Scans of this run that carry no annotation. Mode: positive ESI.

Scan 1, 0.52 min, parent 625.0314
S [> 30 %]: 622.0289 | M [5–30 %]: 540.0061 623.0319 | W [≤ 5 %]: 393.9705 455.9879 475.9926 477.9907 558.0174

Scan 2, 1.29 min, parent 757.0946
S [> 30 %]: 644.0107 | M [5–30 %]: 136.0728 645.0162 | W [≤ 5 %]: 137.0789

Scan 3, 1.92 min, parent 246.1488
S [> 30 %]: 100.1142 151.0753 160.0792 184.0293 197.0606 202.1034 237.1441 | M [5–30 %]: 148.0056 166.0178 209.1625

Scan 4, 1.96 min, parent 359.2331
S [> 30 %]: 246.1496 | M [5–30 %]: 209.1673 211.1068 237.1425 249.1576 265.1210 283.1299 284.1393 301.1442 302.1476

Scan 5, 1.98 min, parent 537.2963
S [> 30 %]: 311.1278 329.1396 | M [5–30 %]: 249.1566 265.1234 283.1338 301.1442 312.1323 330.1414 491.2914 492.2939

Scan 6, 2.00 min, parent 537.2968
S [> 30 %]: 311.1277 329.1384 | M [5–30 %]: 249.1581 265.1212 283.1338 301.1454 312.1330 330.1412 491.2899 492.2917

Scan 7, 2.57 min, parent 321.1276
S [> 30 %]: 261.1322 319.1348 | M [5–30 %]: 145.0177 146.9966 163.0254 189.0403 207.0528 233.0715 299.0578 321.1285

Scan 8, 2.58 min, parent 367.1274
S [> 30 %]: 189.0445 207.0539 233.0684 251.0791 277.0967 321.1223 | M [5–30 %]: 145.0175 163.0271 234.0721 322.1280

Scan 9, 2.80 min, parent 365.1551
S [> 30 %]: 363.1608 365.1570 | M [5–30 %]: 145.0160 189.0431 207.0550 233.0703 251.0794 277.0956 305.1582 321.1203

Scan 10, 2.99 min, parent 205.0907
S [> 30 %]: 100.9906 139.0512 145.0167 161.0636 163.0275 189.0430 | M [5–30 %]: 117.0372 119.0018 126.0442 181.0377

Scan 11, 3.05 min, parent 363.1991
S [> 30 %]: 361.1828 363.1991

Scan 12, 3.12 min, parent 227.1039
S [> 30 %]: 100.9908 139.0511 145.0169 161.0645 163.0274 189.0429 207.0543 | M [5–30 %]: 119.0014 183.0774 205.0901

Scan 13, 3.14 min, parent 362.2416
S [> 30 %]: 362.2415

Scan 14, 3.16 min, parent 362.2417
S [> 30 %]: 362.2416

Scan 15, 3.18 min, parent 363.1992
S [> 30 %]: 362.2423 363.1987 | M [5–30 %]: 363.2435

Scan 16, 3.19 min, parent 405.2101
S [> 30 %]: 405.2079 | M [5–30 %]: 133.0853

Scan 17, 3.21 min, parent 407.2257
S [> 30 %]: 405.2090 407.2251

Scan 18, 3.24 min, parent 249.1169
S [> 30 %]: 100.9912 139.0514 145.0166 161.0643 163.0278 183.0774 189.0428 207.0537 227.1034 233.0698

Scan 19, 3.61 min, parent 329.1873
S [> 30 %]: 89.0601 133.0847 177.1146 | M [5–30 %]: 137.1358 149.0265 173.0776

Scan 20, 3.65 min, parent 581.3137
S [> 30 %]: 581.3145 | W [≤ 5 %]: 210.1555

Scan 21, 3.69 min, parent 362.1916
S [> 30 %]: 362.1920 | M [5–30 %]: 89.0594 133.0866 163.0327 189.0463 233.0711 251.0852 359.6823

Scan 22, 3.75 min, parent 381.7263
S [> 30 %]: 89.0588 133.0865 166.0887 189.0439 207.0540 233.0711 240.1120 251.0799 277.0965 359.6867

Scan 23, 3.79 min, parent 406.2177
S [> 30 %]: 406.2173 | M [5–30 %]: 89.0592 133.0850 403.7110 | W [≤ 5 %]: 177.1113 189.0452 233.0705 251.0796 277.0951 403.2100

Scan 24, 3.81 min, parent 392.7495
S [> 30 %]: 89.0587 133.0851 177.1115 | M [5–30 %]: 73.0292 102.0687 131.0664 134.0893 144.0785 221.1357 | W [≤ 5 %]: 375.2079

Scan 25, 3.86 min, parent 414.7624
S [> 30 %]: 89.0598 133.0853 177.1122 | M [5–30 %]: 73.0270 87.0447 102.0677 131.0690 144.0753 221.1409 375.1977

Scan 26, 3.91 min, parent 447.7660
S [> 30 %]: 89.0589 133.0863 177.1120 277.0953 425.2230 | M [5–30 %]: 144.0787 196.0854 240.1136 262.1242 321.1212

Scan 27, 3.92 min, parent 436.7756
S [> 30 %]: 89.0603 133.0854 177.1118 | M [5–30 %]: 80.0552 87.0449 102.0688 144.0753 331.1748 375.1919 435.2592

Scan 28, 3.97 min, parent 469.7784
S [> 30 %]: 89.0589 133.0867 144.0756 177.1125 221.1353 | M [5–30 %]: 166.0900 233.0682 251.0811 277.0985 359.2286

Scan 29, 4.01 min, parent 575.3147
S [> 30 %]: 575.3143 | M [5–30 %]: 572.3052 | W [≤ 5 %]: 89.0601 133.0853 393.2101 437.2351 481.2620 525.2896 572.8069 573.3063

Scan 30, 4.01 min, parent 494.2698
S [> 30 %]: 494.2695 | W [≤ 5 %]: 89.0603 133.0851 144.0776 166.0894 177.1119 221.1381 491.2640 491.7638 492.2654

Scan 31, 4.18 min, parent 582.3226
S [> 30 %]: 582.3216 | M [5–30 %]: 89.0598 133.0849 | W [≤ 5 %]: 124.0823 144.0777 166.0904 177.1115 464.9147 579.3063

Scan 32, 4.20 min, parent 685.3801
S [> 30 %]: 685.3803 | M [5–30 %]: 133.0853 | W [≤ 5 %]: 89.0594 177.1126 525.2891 569.3120 657.3665 682.3707 682.8735 683.3802

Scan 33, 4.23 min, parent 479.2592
S [> 30 %]: 477.2508 479.2587 | M [5–30 %]: 89.0596 133.0846 233.0692 405.2097 437.2389 449.2359 | W [≤ 5 %]: 177.1126 251.0782

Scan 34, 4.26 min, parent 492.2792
S [> 30 %]: 89.0589 133.0856 177.1106 393.2087 437.2356 481.2624 | M [5–30 %]: 144.0773 277.0973 305.1573 449.2332

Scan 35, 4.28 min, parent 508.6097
S [> 30 %]: 508.6082 | M [5–30 %]: 89.0607 133.0850 177.1118 481.2611 506.6036 506.9388 | W [≤ 5 %]: 277.0974 437.2341 449.2379

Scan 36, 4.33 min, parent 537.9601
S [> 30 %]: 537.9592 | M [5–30 %]: 89.0589 133.0849 525.2900 535.9539 536.2890 | W [≤ 5 %]: 177.1120 437.2373 481.2607 535.3141

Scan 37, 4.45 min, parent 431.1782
S [> 30 %]: 431.1779 | M [5–30 %]: 124.9369 287.0634 | W [≤ 5 %]: 185.1146 288.0679 425.1613

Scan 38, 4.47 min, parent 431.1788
S [> 30 %]: 431.1783 | M [5–30 %]: 124.9372 287.0628 | W [≤ 5 %]: 185.1148 186.1171 288.0671 375.1147

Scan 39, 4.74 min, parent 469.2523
S [> 30 %]: 469.2519 | M [5–30 %]: 197.1163 215.1311 233.0714 | W [≤ 5 %]: 97.1042 123.0401

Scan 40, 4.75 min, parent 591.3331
S [> 30 %]: 591.3364 | M [5–30 %]: 199.1310 | W [≤ 5 %]: 133.0862 160.0796 463.2518 589.3339

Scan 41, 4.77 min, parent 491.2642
S [> 30 %]: 491.2634 | M [5–30 %]: 215.1297 | W [≤ 5 %]: 125.0958 341.1784

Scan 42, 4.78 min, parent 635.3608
S [> 30 %]: 635.3610 | M [5–30 %]: 199.1340 633.4006 | W [≤ 5 %]: 133.0848 137.1302 148.0415 215.1288 602.3631 632.3660 633.3458

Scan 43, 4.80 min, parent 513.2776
S [> 30 %]: 513.2789 | M [5–30 %]: 215.1326

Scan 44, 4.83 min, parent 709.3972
S [> 30 %]: 489.2003 709.3972 | M [5–30 %]: 449.2008 467.2188 490.2061 533.1713 | W [≤ 5 %]: 137.1337 178.0511 534.1829 706.3959

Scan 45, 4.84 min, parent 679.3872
S [> 30 %]: 679.3862 | M [5–30 %]: 199.1315 215.1273 | W [≤ 5 %]: 160.0791 489.2028 505.1664 505.6684 527.1344 533.1647 545.1591

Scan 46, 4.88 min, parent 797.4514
S [> 30 %]: 797.4523 | W [≤ 5 %]: 797.3455

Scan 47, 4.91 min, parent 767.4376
S [> 30 %]: 767.4398 | M [5–30 %]: 199.1324 | W [≤ 5 %]: 121.0760 133.0839 215.1275 259.1553 351.2053 352.2073

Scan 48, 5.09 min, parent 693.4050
S [> 30 %]: 693.4042 | W [≤ 5 %]: 80.9474 213.1481

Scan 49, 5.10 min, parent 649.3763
S [> 30 %]: 649.3765 | M [5–30 %]: 213.1471 647.3597 | W [≤ 5 %]: 214.1534

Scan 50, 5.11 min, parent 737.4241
S [> 30 %]: 737.4300 | M [5–30 %]: 213.1485 | W [≤ 5 %]: 199.1321 734.4241 735.4191

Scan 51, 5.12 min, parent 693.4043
S [> 30 %]: 693.4038 | M [5–30 %]: 213.1495 | W [≤ 5 %]: 691.3875

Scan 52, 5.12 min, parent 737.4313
S [> 30 %]: 737.4302 | M [5–30 %]: 213.1476 | W [≤ 5 %]: 89.0618

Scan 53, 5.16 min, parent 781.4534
S [> 30 %]: 781.4554 | M [5–30 %]: 213.1481 | W [≤ 5 %]: 214.1546

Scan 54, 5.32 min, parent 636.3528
S [> 30 %]: 636.3516 | M [5–30 %]: 633.3510

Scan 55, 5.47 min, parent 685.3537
S [> 30 %]: 685.3546 | W [≤ 5 %]: 207.0966 208.1734

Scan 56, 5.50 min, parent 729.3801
S [> 30 %]: 729.3779 | W [≤ 5 %]: 205.1006 693.3995

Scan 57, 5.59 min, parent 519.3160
S [> 30 %]: 519.3137 | W [≤ 5 %]: 205.0954

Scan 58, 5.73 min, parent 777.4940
S [> 30 %]: 777.4962 | M [5–30 %]: 323.2635 | W [≤ 5 %]: 87.0446 745.4541 774.4674 775.4520

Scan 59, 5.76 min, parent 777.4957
S [> 30 %]: 777.4963 | M [5–30 %]: 323.2592 774.4585 775.4790 | W [≤ 5 %]: 324.2629 767.3949

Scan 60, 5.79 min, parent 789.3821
S [> 30 %]: 789.3860 | M [5–30 %]: 787.4196

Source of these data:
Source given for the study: Marine Sediment
Acquired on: impact
Study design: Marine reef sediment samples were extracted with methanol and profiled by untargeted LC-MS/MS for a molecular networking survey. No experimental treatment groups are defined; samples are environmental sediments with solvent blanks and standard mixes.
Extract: 50% methanol
Method: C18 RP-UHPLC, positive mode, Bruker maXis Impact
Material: marine reef sediment
Study: SEED Sediment Samples Dec 2018
Keywords: Marine Sediment, Reef, Soil
